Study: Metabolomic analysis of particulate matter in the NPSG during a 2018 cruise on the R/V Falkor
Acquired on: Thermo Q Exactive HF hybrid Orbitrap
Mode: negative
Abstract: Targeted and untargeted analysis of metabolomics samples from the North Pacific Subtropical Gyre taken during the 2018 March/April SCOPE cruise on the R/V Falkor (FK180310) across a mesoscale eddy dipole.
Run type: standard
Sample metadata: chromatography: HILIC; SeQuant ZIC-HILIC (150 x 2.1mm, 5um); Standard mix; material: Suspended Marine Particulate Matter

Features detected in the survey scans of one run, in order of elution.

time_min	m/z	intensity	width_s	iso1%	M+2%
8.82	110.035	2.4e5	6	-	-
8.82	149.046	1.5e5	7	-	-
8.84	169.833	5.1e5	21	-	-
8.84	197.808	2.4e5	23	-	-
8.84	160.841	1.5e5	22	-	-
8.85	136.862	3.3e5	62	-	-
8.85	171.831	2.6e5	23	-	-
8.88	71.013	1.4e5	33	-	-
8.90	60.983	7.4e5	17	-	-
8.90	459.139	3.8e5	50	-	-
8.91	138.874	2.3e5	15	-	-
8.91	461.137	1.9e5	14	-	-
8.91	162.838	1.3e5	18	-	-
8.93	150.950	4.4e5	16	-	-
8.93	230.104	2.0e5	18	-	-
8.93	136.877	1.8e5	16	-	-
8.93	335.017	1.4e5	10	-	-
8.93	142.086	1.2e5	14	-	-
8.94	134.894	3.2e5	17	-	-
8.94	333.020	1.6e5	7	-	-
8.96	164.839	1.2e5	36	-	-
8.97	291.067	4.5e5	16	-	-
8.97	131.035	4.5e5	7	-	-
8.97	130.040	4.2e5	13	-	-
8.97	118.040	3.7e5	7	-	-
8.97	144.056	1.9e5	8	-	-
8.97	228.904	1.4e5	23	-	-
8.97	216.089	1.3e5	7	-	-
8.97	90.009	1.2e5	9	-	-
8.99	119.034	1.2e5	10	-	-
9.00	60.967	3.7e5	16	-	-
9.00	60.870	3.5e5	7	-	-
9.00	61.017	3.0e5	6	-	-
9.00	186.113	1.4e5	13	-	-
9.02	134.864	7.3e5	63	-	-
9.02	172.841	3.6e5	15	-	-
9.02	290.073	1.9e5	10	-	-
9.02	146.071	1.4e5	9	-	-
9.03	174.839	5.7e5	16	13	57
9.03	226.907	1.2e5	22	-	-
9.06	61.017	4.2e5	4	-	-
9.06	60.967	2.4e5	5	-	-
9.06	61.009	1.4e5	12	-	-
9.08	93.960	3.3e5	54	-	-
9.10	61.001	5.1e5	21	-	-
9.13	206.846	8.2e5	35	-	-
9.13	145.051	7.1e5	5	-	-
9.13	65.013	6.3e5	4	-	-
9.13	92.024	5.6e5	5	-	-
9.13	120.056	4.5e5	5	-	-
9.13	68.013	4.3e5	4	-	-
9.13	122.035	4.2e5	5	-	-
9.13	163.062	4.0e5	4	-	-
9.13	157.051	3.6e5	5	-	-
9.13	171.067	3.3e5	5	-	-
9.13	133.051	3.0e5	5	-	-
9.13	66.009	2.9e5	5	-	-
9.13	65.997	2.8e5	6	-	-
9.13	107.024	2.6e5	5	-	-
9.13	110.035	2.4e5	5	-	-
9.13	108.019	2.1e5	6	-	-
9.13	93.008	1.7e5	19	-	-
9.13	111.055	1.6e5	4	-	-
9.13	172.062	1.4e5	21	-	-
9.13	99.019	1.3e5	10	-	-
9.13	184.062	1.2e5	6	-	-
9.13	119.024	1.2e5	6	-	-
9.14	204.848	4.7e5	22	-	-
9.14	61.017	3.7e5	5	-	-
9.14	205.849	1.6e5	11	-	-
9.14	133.040	1.3e5	18	-	-
9.17	60.983	5.0e5	15	-	-
9.17	214.859	3.3e5	33	-	-
9.17	189.880	1.8e5	34	-	-
9.17	216.856	1.6e5	33	-	-
9.17	60.947	1.3e5	12	-	-
9.19	186.882	5.6e5	36	-	-
9.19	212.862	2.6e5	35	-	-
9.19	207.846	1.9e5	17	-	-
9.19	187.883	1.5e5	30	-	-
9.20	184.894	1.3e5	44	-	-
9.22	316.738	1.5e5	14	-	-
9.22	324.727	1.5e5	16	-	-
9.23	284.768	2.2e5	26	-	-
9.23	229.807	2.2e5	17	-	-
9.25	320.732	4.5e5	16	35	-
9.26	155.910	7.1e5	36	15	83
9.28	170.913	3.9e5	47	-	-
9.29	246.057	1.3e5	31	-	-
9.34	94.924	7.6e5	27	-	-
9.34	135.883	2.2e5	15	-	-
9.35	169.917	1.3e5	34	-	-
9.37	784.151	8.9e5	15	30	8
9.37	391.572	2.7e5	15	24	-
9.37	148.863	2.5e5	15	-	-
9.37	96.921	1.5e5	26	-	-
9.37	171.914	1.2e5	34	-	-
9.38	146.866	6.6e5	17	-	-
9.38	136.880	2.3e5	25	-	-
9.38	159.905	1.7e5	30	-	-
